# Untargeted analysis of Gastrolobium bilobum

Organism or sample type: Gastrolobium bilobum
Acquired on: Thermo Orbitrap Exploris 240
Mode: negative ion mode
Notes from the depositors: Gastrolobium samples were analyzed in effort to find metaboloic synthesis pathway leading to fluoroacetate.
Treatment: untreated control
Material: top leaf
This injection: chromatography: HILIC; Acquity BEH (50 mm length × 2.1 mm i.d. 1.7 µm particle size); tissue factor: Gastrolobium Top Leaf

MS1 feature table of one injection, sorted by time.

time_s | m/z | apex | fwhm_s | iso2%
135 | 394.8907 | 5.9e4 | 3 | -
135 | 191.0670 | 1.2e5 | 4 | -
135 | 306.0767 | 9.2e4 | 1 | -
135 | 260.0469 | 6.4e4 | 6 | -
135 | 182.9743 | 6.0e4 | 2 | -
135 | 365.0725 | 5.8e4 | 3 | -
135 | 79.0176 | 5.4e4 | 3 | -
135 | 267.0722 | 6.4e5 | 1 | -
135 | 335.0597 | 1.1e5 | 1 | -
135 | 459.1353 | 6.5e4 | 1 | -
135 | 226.9964 | 1.9e5 | 5 | -
135 | 68.9958 | 1.3e5 | 1 | -
135 | 229.0087 | 5.9e4 | 2 | -
135 | 128.9596 | 6.2e4 | 3 | -
136 | 155.8741 | 8.9e4 | 1 | -
136 | 68.0016 | 1.4e5 | 1 | -
136 | 68.9959 | 1.2e5 | 1 | -
136 | 191.0677 | 1.1e5 | 2 | -
136 | 187.1200 | 8.0e4 | 1 | -
136 | 404.1048 | 6.5e4 | 2 | -
136 | 236.0048 | 5.9e4 | 4 | -
136 | 248.9603 | 9.7e4 | 3 | -
136 | 168.9893 | 6.1e4 | 11 | -
136 | 401.1304 | 7.5e4 | 1 | -
136 | 89.0244 | 6.7e5 | 2 | -
136 | 146.9660 | 2.4e5 | 3 | -
136 | 197.9632 | 1.4e5 | 1 | -
136 | 258.9159 | 1.1e5 | 4 | -
136 | 180.9731 | 7.6e4 | 3 | -
136 | 247.9600 | 5.4e4 | 1 | -
137 | 355.0458 | 2.8e5 | 3 | -
137 | 135.0185 | 1.2e5 | 2 | -
137 | 311.0150 | 8.8e4 | 5 | -
137 | 227.0594 | 8.7e4 | 6 | -
137 | 252.9731 | 7.8e4 | 1 | -
137 | 251.9893 | 5.7e4 | 1 | -
137 | 132.0303 | 2.8e5 | 1 | -
137 | 317.0102 | 2.6e5 | 2 | -
137 | 273.9422 | 1.2e5 | 1 | -
137 | 68.9959 | 1.2e5 | 2 | -
137 | 357.1040 | 5.4e4 | 2 | -
137 | 229.9372 | 6.7e5 | 2 | -
137 | 325.0778 | 5.9e5 | 2 | -
137 | 331.9842 | 4.2e5 | 2 | -
137 | 176.9360 | 2.7e5 | 1 | -
137 | 210.9625 | 2.7e5 | 1 | -
137 | 188.9416 | 1.4e5 | 2 | -
137 | 336.8874 | 1.2e5 | 2 | -
137 | 115.0037 | 1.1e5 | 3 | -
137 | 168.9813 | 8.9e4 | 1 | -
137 | 434.8642 | 8.6e4 | 1 | -
137 | 157.9314 | 7.2e4 | 2 | -
137 | 305.8850 | 5.6e4 | 2 | -
137 | 93.0079 | 4.6e5 | 3 | -
137 | 230.9913 | 3.5e5 | 1 | -
137 | 314.9054 | 2.8e5 | 2 | -
137 | 292.9235 | 2.3e5 | 1 | -
137 | 260.9592 | 1.4e5 | 1 | -
137 | 237.8976 | 1.3e5 | 1 | -
137 | 255.0552 | 1.1e5 | 3 | -
137 | 196.9761 | 7.9e4 | 1 | -
137 | 209.0302 | 7.1e4 | 1 | -
137 | 159.9652 | 7.0e4 | 1 | -
137 | 189.9404 | 5.7e4 | 1 | -
137 | 203.9367 | 5.6e4 | 5 | -
138 | 194.9465 | 6.4e5 | 1 | -
138 | 216.9285 | 2.4e5 | 2 | -
138 | 227.9368 | 1.5e5 | 1 | -
138 | 196.8945 | 1.4e5 | 3 | -
138 | 412.8823 | 1.4e5 | 1 | -
138 | 230.9127 | 1.3e5 | 2 | -
138 | 142.9750 | 1.0e5 | 2 | -
138 | 157.8719 | 6.2e4 | 1 | -
138 | 136.8631 | 4.2e5 | 5 | -
138 | 233.9296 | 3.2e5 | 2 | -
138 | 362.8754 | 2.8e5 | 4 | -
138 | 249.9423 | 9.1e4 | 2 | -
138 | 236.8305 | 6.3e4 | 2 | -
138 | 198.8947 | 5.8e4 | 4 | -
138 | 175.0612 | 1.1e5 | 2 | -
138 | 284.9159 | 8.9e4 | 2 | -
138 | 408.9919 | 6.3e4 | 3 | -
138 | 82.9719 | 5.7e4 | 9 | -
138 | 164.9570 | 2.2e5 | 4 | -
138 | 200.9863 | 6.1e4 | 3 | -
138 | 143.9521 | 6.1e4 | 2 | -
138 | 198.9178 | 5.7e4 | 1 | -
138 | 316.8533 | 6.5e4 | 3 | -
139 | 227.0536 | 4.5e5 | 1 | -
139 | 218.9653 | 1.2e5 | 4 | -
139 | 294.8712 | 7.1e4 | 2 | -
139 | 266.8823 | 6.6e4 | 4 | -
139 | 264.8819 | 9.7e4 | 3 | -
139 | 138.8601 | 6.7e4 | 6 | -
139 | 224.8035 | 1.2e5 | 3 | -
139 | 226.8012 | 9.9e4 | 2 | -
139 | 159.8868 | 6.3e4 | 7 | -
139 | 93.0079 | 4.7e5 | 1 | -
139 | 254.0154 | 1.8e5 | 2 | -
139 | 226.9964 | 1.4e5 | 2 | -
139 | 68.9959 | 1.5e5 | 1 | -
139 | 346.9784 | 1.7e5 | 5 | -
140 | 146.9659 | 1.6e5 | 1 | -
140 | 236.0049 | 6.0e4 | 2 | -
140 | 258.9159 | 1.2e5 | 2 | -
140 | 305.0126 | 1.2e5 | 2 | -
140 | 203.0198 | 1.3e5 | 2 | -
140 | 363.8762 | 7.7e4 | 4 | -
140 | 327.0309 | 7.6e4 | 3 | -
140 | 89.0244 | 6.3e5 | 2 | -
140 | 182.9776 | 1.2e5 | 2 | -
140 | 276.0337 | 4.2e5 | 3 | -
140 | 182.9992 | 1.2e5 | 4 | -
140 | 365.0726 | 6.3e4 | 2 | -
140 | 191.0448 | 1.3e5 | 4 | -
141 | 154.0622 | 2.1e5 | 2 | -
141 | 149.0455 | 1.6e5 | 1 | -
141 | 405.1014 | 1.5e5 | 1 | -
141 | 271.0814 | 1.4e5 | 1 | -
141 | 179.0561 | 4.3e5 | 1 | -
141 | 241.0919 | 4.0e5 | 1 | -
141 | 319.0348 | 1.6e5 | 1 | -
141 | 393.2217 | 1.4e5 | 1 | -
141 | 182.9990 | 1.3e5 | 4 | -
141 | 105.0193 | 1.3e5 | 1 | -
141 | 309.0793 | 1.1e5 | 1 | -
141 | 273.0292 | 7.2e4 | 1 | -
141 | 237.0252 | 6.7e4 | 1 | -
141 | 99.0088 | 6.6e4 | 2 | -
141 | 131.0826 | 3.9e5 | 1 | -
141 | 347.2161 | 1.8e5 | 1 | -
141 | 191.0675 | 1.3e5 | 1 | -
141 | 219.0146 | 1.1e5 | 1 | -
141 | 369.1980 | 7.8e4 | 1 | -
141 | 447.1409 | 7.6e4 | 1 | -
141 | 387.1145 | 7.0e4 | 2 | -
141 | 174.1014 | 6.9e4 | 1 | -
141 | 236.8304 | 5.4e4 | 5 | -
141 | 445.1930 | 5.4e4 | 1 | -
141 | 209.0667 | 1.8e5 | 1 | -
141 | 219.1098 | 8.9e4 | 1 | -
141 | 387.0221 | 8.7e4 | 1 | -
141 | 365.1676 | 8.6e4 | 1 | -
141 | 275.0295 | 6.9e4 | 1 | -
141 | 389.0229 | 5.9e4 | 2 | -
141 | 321.0351 | 1.3e5 | 1 | -
141 | 229.0088 | 7.6e4 | 6 | -
141 | 163.0612 | 7.5e4 | 1 | -
141 | 293.0633 | 6.8e4 | 1 | -
141 | 227.0548 | 7.6e4 | 1 | -
141 | 146.9660 | 1.7e5 | 1 | -
141 | 129.9758 | 6.6e4 | 1 | -
142 | 132.8679 | 7.0e5 | 1 | -
142 | 146.9234 | 4.5e5 | 1 | -
142 | 299.9192 | 7.0e4 | 1 | -
142 | 184.8898 | 6.1e4 | 3 | -
142 | 197.9631 | 5.9e4 | 3 | -
142 | 254.0154 | 7.1e4 | 1 | -
142 | 209.9190 | 1.4e5 | 2 | -
142 | 190.8883 | 7.7e4 | 3 | -
142 | 198.8949 | 6.0e4 | 3 | -
142 | 148.9188 | 3.9e5 | 2 | -
142 | 235.9261 | 2.6e5 | 1 | -
142 | 130.9397 | 1.4e5 | 2 | -
142 | 150.9345 | 9.5e4 | 2 | -
142 | 490.7852 | 9.3e4 | 1 | -
142 | 292.9814 | 8.5e4 | 3 | -
142 | 486.7893 | 7.7e4 | 1 | -
142 | 104.9290 | 7.1e4 | 1 | -
142 | 187.8888 | 6.6e4 | 2 | -
142 | 351.8673 | 6.2e4 | 2 | -
142 | 150.9165 | 6.2e4 | 2 | -
142 | 211.9145 | 5.7e4 | 2 | -
142 | 163.9136 | 5.5e4 | 2 | -
142 | 359.8452 | 5.4e4 | 1 | -
142 | 340.8598 | 6.0e5 | 1 | 78
142 | 338.8591 | 2.8e5 | 2 | -
142 | 102.9335 | 2.1e5 | 2 | -
142 | 344.8508 | 1.6e5 | 1 | -
142 | 196.9219 | 1.0e5 | 2 | -
142 | 357.8496 | 6.8e4 | 2 | -
142 | 262.9116 | 6.5e4 | 3 | -
142 | 239.9030 | 6.2e4 | 2 | -
142 | 330.8301 | 6.1e4 | 1 | -
142 | 148.9390 | 2.9e5 | 1 | -
142 | 488.7884 | 1.3e5 | 1 | -
142 | 225.8974 | 6.3e4 | 2 | -
142 | 390.8405 | 5.6e4 | 1 | -
143 | 285.9086 | 9.5e4 | 2 | -
143 | 410.8422 | 9.1e4 | 2 | -
143 | 335.8912 | 5.6e4 | 2 | -
143 | 408.8464 | 1.0e5 | 2 | -
143 | 260.9163 | 1.3e5 | 3 | -
143 | 406.8467 | 7.5e4 | 4 | -
143 | 388.8416 | 7.4e4 | 3 | -
143 | 188.8878 | 5.7e4 | 3 | -
143 | 93.0079 | 4.3e5 | 2 | -
144 | 328.9037 | 9.4e4 | 2 | -
144 | 240.8709 | 5.4e4 | 7 | -
145 | 96.9696 | 1.4e5 | 5 | -
145 | 227.0584 | 7.2e4 | 6 | -
145 | 196.8943 | 6.6e4 | 5 | -
145 | 93.0078 | 4.5e5 | 1 | -
145 | 100.9050 | 6.7e4 | 4 | -
145 | 142.8966 | 7.9e4 | 9 | -
145 | 164.9570 | 6.7e4 | 5 | -
145 | 326.9034 | 1.6e5 | 5 | -
145 | 182.9990 | 1.4e5 | 1 | -
145 | 248.9606 | 8.0e4 | 5 | -
145 | 146.0348 | 5.4e4 | 1 | -
146 | 242.9437 | 6.1e4 | 3 | -
146 | 155.8742 | 8.4e4 | 5 | -
146 | 228.9791 | 8.8e4 | 7 | -
146 | 182.9989 | 1.3e5 | 1 | -
146 | 157.8720 | 5.6e4 | 7 | -
146 | 136.8631 | 4.9e5 | 15 | -
146 | 276.0337 | 2.6e5 | 5 | -
146 | 259.0435 | 2.4e5 | 4 | -
146 | 234.7615 | 6.2e4 | 6 | -
146 | 197.9631 | 2.2e5 | 5 | -
146 | 113.9889 | 1.3e5 | 19 | -
147 | 89.0244 | 6.5e5 | 4 | -
147 | 182.9989 | 1.3e5 | 1 | -
147 | 394.8907 | 9.6e4 | 4 | -
147 | 229.0083 | 8.5e4 | 2 | -
147 | 100.9050 | 7.6e4 | 1 | -
147 | 232.7639 | 7.8e4 | 5 | -
147 | 146.9660 | 4.6e5 | 5 | -
147 | 258.9159 | 2.6e5 | 6 | -
147 | 189.9315 | 1.5e5 | 4 | -
147 | 212.8818 | 5.9e4 | 6 | -
147 | 290.9810 | 1.1e5 | 4 | -
147 | 224.8035 | 7.9e4 | 5 | -
147 | 228.9821 | 7.0e4 | 5 | -
147 | 366.9846 | 5.6e4 | 5 | -
147 | 226.8013 | 6.1e4 | 5 | -
147 | 230.7663 | 6.0e4 | 5 | -
148 | 138.8602 | 9.1e4 | 6 | -
148 | 129.9758 | 1.1e5 | 5 | -
148 | 247.9600 | 7.7e4 | 4 | -
148 | 144.8945 | 7.3e4 | 3 | -
148 | 335.8620 | 6.2e4 | 4 | -
148 | 89.0244 | 6.3e5 | 2 | -
148 | 182.9778 | 1.6e5 | 9 | -
148 | 333.0593 | 6.5e5 | 1 | -
148 | 183.0028 | 5.4e4 | 2 | -
148 | 182.9986 | 1.5e5 | 1 | -
148 | 320.8865 | 8.5e4 | 2 | -
148 | 248.8870 | 6.4e4 | 3 | -
148 | 349.8670 | 5.3e4 | 3 | -
148 | 93.0079 | 4.6e5 | 2 | -
148 | 472.8339 | 9.5e4 | 4 | -
148 | 404.8463 | 8.5e4 | 3 | -
148 | 340.8357 | 6.8e4 | 2 | -
148 | 161.8846 | 6.6e4 | 4 | -
148 | 145.9418 | 5.3e4 | 5 | -
148 | 386.8413 | 2.1e5 | 3 | -
148 | 100.9050 | 9.6e4 | 1 | -
149 | 98.9068 | 2.1e5 | 9 | -
149 | 182.9991 | 1.7e5 | 1 | -
149 | 126.8810 | 9.5e4 | 4 | -
149 | 328.8273 | 5.9e4 | 2 | -
149 | 336.8587 | 4.8e5 | 3 | -
149 | 197.8898 | 3.9e5 | 2 | -
149 | 224.9087 | 1.2e5 | 1 | -
149 | 138.9069 | 9.6e4 | 1 | -
149 | 178.9044 | 5.4e4 | 2 | -
149 | 172.8679 | 2.5e5 | 2 | -
149 | 136.9098 | 2.2e5 | 2 | -
149 | 372.8964 | 8.9e4 | 1 | -
149 | 163.9288 | 8.9e4 | 1 | -
149 | 334.8637 | 7.2e4 | 3 | -
149 | 162.8934 | 6.7e4 | 2 | -
149 | 226.9660 | 2.8e5 | 1 | 18
149 | 326.8301 | 1.7e5 | 2 | -
149 | 302.9136 | 1.2e5 | 1 | -
149 | 100.9051 | 9.1e4 | 1 | -
149 | 294.8801 | 4.1e5 | 1 | 38
149 | 182.8967 | 2.2e5 | 2 | -
149 | 130.9836 | 1.8e5 | 1 | -
149 | 418.8894 | 1.8e5 | 1 | 37
149 | 354.8913 | 1.4e5 | 1 | -
149 | 285.9085 | 1.3e5 | 1 | -
149 | 113.9889 | 1.2e5 | 2 | -
149 | 386.9394 | 1.1e5 | 1 | -
149 | 303.9123 | 9.6e4 | 1 | -
149 | 225.8974 | 9.5e4 | 1 | -
149 | 340.9464 | 9.2e4 | 1 | -
149 | 188.8877 | 7.9e4 | 1 | -
149 | 288.9366 | 6.5e4 | 1 | -
149 | 353.8489 | 6.2e4 | 1 | -
149 | 387.9404 | 5.9e4 | 1 | -
149 | 246.9596 | 5.5e4 | 1 | -
149 | 235.9261 | 3.8e5 | 1 | -
149 | 321.8989 | 2.6e5 | 1 | 18
149 | 289.9491 | 2.5e5 | 1 | 35
149 | 450.8390 | 1.1e5 | 1 | -
149 | 175.9687 | 9.0e4 | 1 | -
149 | 206.9727 | 8.4e4 | 2 | -
149 | 80.0016 | 6.3e4 | 5 | -
149 | 239.9031 | 6.2e4 | 1 | -
149 | 184.8898 | 6.1e4 | 2 | -
150 | 207.9186 | 4.6e5 | 2 | -
150 | 128.8780 | 6.9e4 | 2 | -
150 | 335.8910 | 5.7e4 | 1 | -
150 | 170.8708 | 4.2e5 | 3 | -
150 | 199.8869 | 1.7e5 | 2 | -
150 | 102.9488 | 1.6e5 | 4 | -
150 | 153.9000 | 9.5e4 | 2 | -
150 | 190.8883 | 9.5e4 | 3 | -
150 | 256.9552 | 6.9e4 | 2 | -
150 | 275.8798 | 6.2e4 | 1 | -
150 | 187.8609 | 2.0e5 | 2 | -
150 | 189.8581 | 1.3e5 | 1 | -
150 | 160.8421 | 1.1e5 | 2 | -
150 | 220.9625 | 6.9e4 | 2 | -
150 | 164.9350 | 6.4e4 | 1 | -
150 | 218.9653 | 2.7e5 | 2 | -
150 | 210.9405 | 1.0e5 | 1 | -
150 | 242.8503 | 9.9e4 | 1 | -
150 | 294.8523 | 7.9e4 | 1 | -
150 | 262.9024 | 6.7e4 | 1 | -
150 | 239.8506 | 6.5e4 | 1 | -
150 | 280.9560 | 5.5e5 | 1 | -
150 | 196.9315 | 5.5e5 | 1 | -
150 | 98.9558 | 5.4e5 | 1 | -
150 | 289.0235 | 4.4e5 | 1 | -
150 | 230.9816 | 3.4e5 | 1 | -
150 | 232.9317 | 2.6e5 | 1 | -
150 | 319.8280 | 2.0e5 | 1 | -
150 | 346.8141 | 1.9e5 | 1 | -
150 | 216.9095 | 1.6e5 | 1 | -
150 | 314.8643 | 1.4e5 | 1 | -
150 | 288.9873 | 1.2e5 | 1 | -
150 | 229.9369 | 1.2e5 | 1 | -
150 | 97.9595 | 1.1e5 | 1 | -
150 | 98.9643 | 9.1e4 | 1 | -
150 | 314.8765 | 8.2e4 | 1 | -
150 | 164.9475 | 6.2e4 | 1 | -
150 | 320.8277 | 4.6e5 | 1 | -
150 | 318.8270 | 3.2e5 | 1 | -
150 | 317.8281 | 3.0e5 | 1 | -
150 | 346.9784 | 2.8e5 | 2 | -
150 | 314.8292 | 2.7e5 | 1 | -
150 | 187.9417 | 2.6e5 | 1 | -
150 | 191.0197 | 2.5e5 | 1 | -
150 | 322.8303 | 1.8e5 | 1 | -
150 | 316.8269 | 1.5e5 | 1 | -
150 | 248.8468 | 7.5e4 | 1 | -
151 | 310.8654 | 1.1e5 | 2 | -
151 | 240.8495 | 8.4e4 | 1 | -
151 | 236.8516 | 6.5e4 | 1 | -
151 | 200.9547 | 5.5e4 | 1 | -
151 | 227.0577 | 9.2e4 | 4 | -
151 | 183.0035 | 6.0e4 | 1 | -
151 | 240.8709 | 6.0e4 | 5 | -
151 | 162.8391 | 1.4e5 | 5 | -
151 | 159.8868 | 1.2e5 | 13 | -
151 | 342.8151 | 5.9e4 | 2 | -
151 | 187.8609 | 2.3e5 | 3 | -
151 | 189.8581 | 1.7e5 | 3 | -
151 | 160.8421 | 1.5e5 | 4 | -
151 | 264.8724 | 7.0e4 | 3 | -
151 | 214.8799 | 8.9e4 | 2 | -
151 | 164.8362 | 6.1e4 | 2 | -
151 | 93.0079 | 4.8e5 | 4 | -
151 | 190.8884 | 8.0e4 | 2 | -
152 | 304.9088 | 3.5e5 | 4 | -
152 | 224.9087 | 1.5e5 | 4 | -
152 | 272.9590 | 8.8e4 | 2 | -
152 | 89.0244 | 6.3e5 | 4 | -
152 | 153.9000 | 1.1e5 | 5 | -
152 | 102.9488 | 1.5e5 | 3 | -
152 | 182.9982 | 1.5e5 | 2 | -
152 | 354.8913 | 6.9e4 | 3 | -
152 | 305.9102 | 8.2e4 | 2 | -
152 | 100.9050 | 6.5e4 | 1 | -
152 | 207.9186 | 4.5e5 | 14 | -
152 | 113.9889 | 1.2e5 | 3 | -
152 | 184.8898 | 6.3e4 | 3 | -
153 | 294.8801 | 7.9e4 | 4 | -
153 | 126.8809 | 1.1e5 | 2 | -
153 | 183.0032 | 7.7e4 | 1 | -
153 | 340.8358 | 6.8e4 | 2 | -
153 | 337.8611 | 5.8e4 | 6 | -
153 | 353.8489 | 5.5e4 | 6 | -
153 | 159.8937 | 5.4e4 | 2 | -
153 | 226.9660 | 1.0e5 | 4 | -
153 | 404.8462 | 8.6e4 | 3 | -
153 | 290.9810 | 8.0e4 | 3 | -
153 | 229.0086 | 9.7e4 | 3 | -
153 | 100.9048 | 8.0e4 | 1 | -
153 | 321.8992 | 5.5e4 | 5 | -
153 | 472.8340 | 7.4e4 | 1 | -
153 | 338.8594 | 7.3e4 | 1 | -
154 | 163.9288 | 1.0e5 | 9 | -
154 | 226.8012 | 5.3e4 | 16 | -
154 | 93.0078 | 4.6e5 | 1 | -
154 | 108.9356 | 6.7e4 | 5 | -
154 | 144.8946 | 5.9e4 | 3 | -
